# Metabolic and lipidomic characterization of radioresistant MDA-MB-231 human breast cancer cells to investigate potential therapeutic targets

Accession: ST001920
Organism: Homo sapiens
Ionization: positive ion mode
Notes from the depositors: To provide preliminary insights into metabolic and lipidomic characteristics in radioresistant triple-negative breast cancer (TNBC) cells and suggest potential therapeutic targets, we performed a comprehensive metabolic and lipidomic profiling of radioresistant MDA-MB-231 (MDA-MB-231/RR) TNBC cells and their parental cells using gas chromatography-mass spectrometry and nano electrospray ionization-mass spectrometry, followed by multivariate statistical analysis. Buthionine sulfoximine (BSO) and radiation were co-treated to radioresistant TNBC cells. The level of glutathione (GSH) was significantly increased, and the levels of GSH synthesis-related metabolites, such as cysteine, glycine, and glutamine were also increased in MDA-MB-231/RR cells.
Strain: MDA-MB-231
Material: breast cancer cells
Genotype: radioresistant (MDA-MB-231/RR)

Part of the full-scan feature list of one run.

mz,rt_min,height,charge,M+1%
1013.4,1.74,6.6e4,-,-
507.6,1.74,5.2e4,-,-
1013.0,1.75,6.7e4,-,-
611.0,1.75,5.6e4,-,-
803.0,1.75,1.3e5,-,-
820.0,1.75,5.4e4,-,-
788.8,1.75,5.0e4,-,-
1012.4,1.76,1.1e5,-,-
804.3,1.76,5.4e4,-,-
787.3,1.76,1.0e5,1,76
800.8,1.77,9.5e4,-,-
507.6,1.77,5.6e4,1,25
786.6,1.78,1.2e5,-,-
1009.4,1.78,4.6e4,-,-
786.0,1.78,5.3e4,-,-
800.5,1.78,7.7e4,1,79
802.0,1.78,7.4e4,-,-
608.6,1.78,4.8e4,-,-
732.6,1.79,5.2e4,-,-
818.2,1.79,4.8e4,-,-
720.3,1.79,4.6e4,-,-
1013.2,1.79,7.9e4,-,-
1011.3,1.79,1.3e5,-,-
789.4,1.79,4.6e4,-,-
506.7,1.80,1.1e5,-,-
788.8,1.80,5.8e4,-,-
761.0,1.80,6.8e4,-,-
804.5,1.80,5.9e4,-,-
803.1,1.80,1.2e5,-,-
786.6,1.80,1.1e5,1,74
760.5,1.81,7.9e4,-,-
507.6,1.81,6.0e4,-,-
608.8,1.81,4.5e4,-,-
786.0,1.81,5.9e4,-,-
800.1,1.81,4.7e4,-,-
819.4,1.82,5.3e4,1,66
592.9,1.82,4.8e4,-,-
789.2,1.82,4.7e4,1,57
804.6,1.82,5.8e4,-,-
507.7,1.82,4.8e4,-,-
803.7,1.83,7.5e4,-,-
1011.5,1.83,1.3e5,-,-
1013.4,1.83,6.1e4,-,-
761.5,1.83,6.0e4,-,-
786.6,1.83,1.1e5,-,-
585.4,1.83,4.4e4,-,-
788.8,1.84,5.0e4,-,-
578.7,1.84,4.3e4,-,-
803.3,1.84,1.1e5,-,-
761.7,1.84,5.3e4,-,-
786.0,1.85,6.1e4,-,-
801.2,1.85,9.0e4,-,-
1013.3,1.85,5.0e4,-,-
1010.3,1.85,4.6e4,-,-
760.5,1.85,1.1e5,-,-
760.7,1.86,9.7e4,-,-
1013.1,1.86,6.3e4,-,-
788.6,1.86,5.7e4,1,73
804.1,1.86,7.0e4,-,-
585.2,1.86,4.8e4,-,-
578.8,1.86,4.5e4,-,-
819.2,1.87,6.0e4,-,-
1012.1,1.87,9.1e4,-,-
732.5,1.87,5.3e4,-,-
1013.7,1.87,4.4e4,1,42
802.2,1.88,7.2e4,-,-
818.5,1.88,5.3e4,-,-
611.2,1.88,4.6e4,-,-
801.4,1.88,7.5e4,-,-
507.6,1.88,5.9e4,-,-
787.7,1.88,8.2e4,-,-
585.1,1.89,5.0e4,1,57
802.9,1.89,1.3e5,-,-
611.2,1.89,4.9e4,-,-
800.6,1.90,8.9e4,-,-
609.0,1.90,5.1e4,-,-
1011.4,1.90,1.3e5,-,-
803.5,1.90,8.6e4,-,-
787.6,1.90,6.8e4,-,-
760.1,1.90,5.9e4,-,-
818.4,1.90,5.4e4,-,-
1012.6,1.91,8.7e4,-,-
786.5,1.91,1.0e5,-,-
801.1,1.91,8.3e4,-,-
788.3,1.91,7.6e4,-,-
803.8,1.92,6.7e4,-,-
819.5,1.92,6.2e4,-,-
610.9,1.92,5.1e4,-,-
802.4,1.92,9.8e4,-,-
732.6,1.94,4.7e4,1,61
804.1,1.95,7.7e4,-,-
820.3,1.95,4.5e4,-,-
1010.6,1.96,7.0e4,-,-
761.1,1.96,7.7e4,-,-
801.6,1.96,6.7e4,-,-
820.1,1.96,4.5e4,-,-
786.5,1.97,1.0e5,-,-
819.5,1.97,4.8e4,-,-
1012.1,1.98,9.4e4,-,-
1011.5,1.98,1.4e5,-,-
